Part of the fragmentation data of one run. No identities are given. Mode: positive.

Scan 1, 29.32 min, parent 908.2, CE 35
|| m/z (Th) || Height ||
|| 419.1 || 0.02 ||
|| 476.0 || 0.47 ||
|| 477.1 || 0.08 ||
|| 705.1 || 0.04 ||
|| 762.1 || 1.00 ||
|| 763.1 || 0.35 ||
|| 764.1 || 0.09 ||
|| 851.0 || 0.05 ||
|| 851.2 || 0.05 ||
|| 852.2 || 0.03 ||

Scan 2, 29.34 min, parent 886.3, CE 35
|| m/z (Th) || Height ||
|| 255.9 || 0.03 ||
|| 273.9 || 0.22 ||
|| 286.9 || 0.08 ||
|| 291.9 || 0.18 ||
|| 360.8 || 0.03 ||
|| 361.1 || 0.03 ||
|| 397.0 || 0.02 ||
|| 433.0 || 0.22 ||
|| 435.8 || 0.05 ||
|| 448.7 || 0.03 ||
|| 448.9 || 0.06 ||
|| 453.3 || 0.06 ||
|| 453.9 || 1.00 ||
|| 546.1 || 0.04 ||
|| 563.7 || 0.03 ||
|| 564.0 || 0.03 ||
|| 594.9 || 0.08 ||
|| 599.8 || 0.06 ||
|| 724.0 || 0.03 ||
|| 724.3 || 0.03 ||
|| 725.0 || 0.04 ||
|| 739.6 || 0.04 ||
|| 740.0 || 0.07 ||
|| 742.0 || 0.02 ||
|| 778.9 || 0.03 ||
|| 812.0 || 0.03 ||
|| 866.1 || 0.05 ||
|| 869.1 || 0.05 ||

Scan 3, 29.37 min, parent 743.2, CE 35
|| m/z (Th) || Height ||
|| 303.0 || 0.68 ||
|| 448.9 || 1.00 ||
|| 465.1 || 0.02 ||
|| 610.8 || 0.36 ||

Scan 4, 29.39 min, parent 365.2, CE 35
|| m/z (Th) || Height ||
|| 104.9 || 0.03 ||
|| 126.8 || 0.03 ||
|| 145.0 || 0.03 ||
|| 230.9 || 0.25 ||
|| 231.7 || 0.02 ||
|| 231.9 || 0.03 ||
|| 248.8 || 0.54 ||
|| 249.9 || 0.07 ||
|| 303.0 || 0.05 ||
|| 319.2 || 0.02 ||
|| 320.5 || 0.47 ||
|| 321.4 || 0.03 ||
|| 321.7 || 0.04 ||
|| 348.0 || 1.00 ||
|| 349.0 || 0.10 ||

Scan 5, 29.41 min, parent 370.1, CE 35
|| m/z (Th) || Height ||
|| 227.0 || 0.27 ||
|| 228.1 || 0.03 ||
|| 271.0 || 0.38 ||
|| 271.9 || 0.06 ||
|| 284.0 || 0.23 ||
|| 285.0 || 0.02 ||
|| 299.0 || 0.40 ||
|| 300.1 || 0.06 ||
|| 308.0 || 0.05 ||
|| 326.0 || 1.00 ||
|| 327.0 || 0.19 ||
|| 343.0 || 0.41 ||
|| 344.1 || 0.06 ||

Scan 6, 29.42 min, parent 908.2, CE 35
|| m/z (Th) || Height ||
|| 401.0 || 0.03 ||
|| 419.1 || 0.02 ||
|| 476.1 || 0.50 ||
|| 477.1 || 0.09 ||
|| 478.0 || 0.03 ||
|| 705.1 || 0.04 ||
|| 762.1 || 1.00 ||
|| 763.1 || 0.36 ||
|| 763.9 || 0.06 ||
|| 764.2 || 0.07 ||
|| 851.0 || 0.07 ||
|| 851.7 || 0.03 ||
|| 852.1 || 0.02 ||
|| 852.3 || 0.02 ||

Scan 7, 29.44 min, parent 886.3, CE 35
|| m/z (Th) || Height ||
|| 273.9 || 0.20 ||
|| 286.9 || 0.10 ||
|| 287.1 || 0.07 ||
|| 292.0 || 0.30 ||
|| 352.9 || 0.05 ||
|| 396.9 || 0.05 ||
|| 433.0 || 0.21 ||
|| 435.6 || 0.05 ||
|| 453.8 || 1.00 ||
|| 545.0 || 0.10 ||
|| 546.1 || 0.07 ||
|| 564.1 || 0.04 ||
|| 576.9 || 0.07 ||
|| 592.9 || 0.05 ||
|| 594.7 || 0.09 ||
|| 594.9 || 0.09 ||
|| 599.6 || 0.05 ||
|| 599.9 || 0.04 ||
|| 691.9 || 0.06 ||
|| 693.1 || 0.05 ||
|| 704.1 || 0.05 ||
|| 724.0 || 0.10 ||
|| 739.7 || 0.06 ||
|| 740.0 || 0.11 ||
|| 815.3 || 0.06 ||
|| 849.0 || 0.05 ||
|| 854.0 || 0.07 ||
|| 854.1 || 0.04 ||

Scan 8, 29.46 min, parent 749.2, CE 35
|| m/z (Th) || Height ||
|| 358.0 || 0.09 ||
|| 417.9 || 0.03 ||
|| 519.9 || 0.20 ||
|| 520.9 || 0.07 ||
|| 561.7 || 0.09 ||
|| 561.9 || 0.08 ||
|| 562.9 || 0.20 ||
|| 564.0 || 0.05 ||
|| 576.9 || 0.04 ||
|| 616.9 || 0.05 ||
|| 617.8 || 0.06 ||
|| 618.0 || 0.07 ||
|| 618.9 || 1.00 ||
|| 619.9 || 0.25 ||
|| 631.9 || 0.08 ||
|| 633.0 || 0.04 ||
|| 649.8 || 0.04 ||
|| 658.8 || 0.03 ||
|| 660.8 || 0.09 ||
|| 661.1 || 0.09 ||
|| 661.8 || 0.17 ||
|| 662.6 || 0.06 ||
|| 663.0 || 0.12 ||
|| 704.0 || 0.02 ||
|| 705.0 || 0.19 ||
|| 705.9 || 0.03 ||
|| 706.1 || 0.03 ||
|| 730.8 || 0.04 ||

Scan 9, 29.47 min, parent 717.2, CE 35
|| m/z (Th) || Height ||
|| 370.1 || 1.00 ||
|| 541.0 || 0.02 ||
|| 541.3 || 0.03 ||
|| 541.9 || 0.05 ||
|| 542.4 || 0.05 ||
|| 542.9 || 0.03 ||
|| 587.0 || 0.02 ||

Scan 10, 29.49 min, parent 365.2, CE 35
|| m/z (Th) || Height ||
|| 104.8 || 0.02 ||
|| 126.8 || 0.04 ||
|| 230.9 || 0.22 ||
|| 231.9 || 0.05 ||
|| 248.2 || 0.11 ||
|| 248.8 || 0.62 ||
|| 249.9 || 0.06 ||
|| 250.1 || 0.05 ||
|| 303.0 || 0.05 ||
|| 320.5 || 0.53 ||
|| 321.6 || 0.08 ||
|| 346.9 || 0.02 ||
|| 348.0 || 1.00 ||
|| 349.0 || 0.11 ||

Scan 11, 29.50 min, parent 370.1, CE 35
|| m/z (Th) || Height ||
|| 166.9 || 0.02 ||
|| 226.9 || 0.19 ||
|| 227.8 || 0.03 ||
|| 271.0 || 0.36 ||
|| 272.0 || 0.03 ||
|| 284.0 || 0.19 ||
|| 285.1 || 0.02 ||
|| 299.0 || 0.37 ||
|| 300.0 || 0.03 ||
|| 300.2 || 0.04 ||
|| 308.1 || 0.04 ||
|| 326.1 || 1.00 ||
|| 327.1 || 0.19 ||
|| 343.0 || 0.44 ||
|| 344.0 || 0.07 ||

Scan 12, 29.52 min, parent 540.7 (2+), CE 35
|| m/z (Th) || Height ||
|| 317.5 || 0.08 ||
|| 318.0 || 0.02 ||
|| 367.0 || 1.00 ||
|| 367.5 || 0.28 ||
|| 367.9 || 0.08 ||
|| 736.3 || 0.02 ||

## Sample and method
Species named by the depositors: Lotus japonicus
Instrument: LTQ-FT (Thermo Fisher Scientific)
Sample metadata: ecotype: MG-20; organism: Lotus japonicus; tissue: stem
Dataset: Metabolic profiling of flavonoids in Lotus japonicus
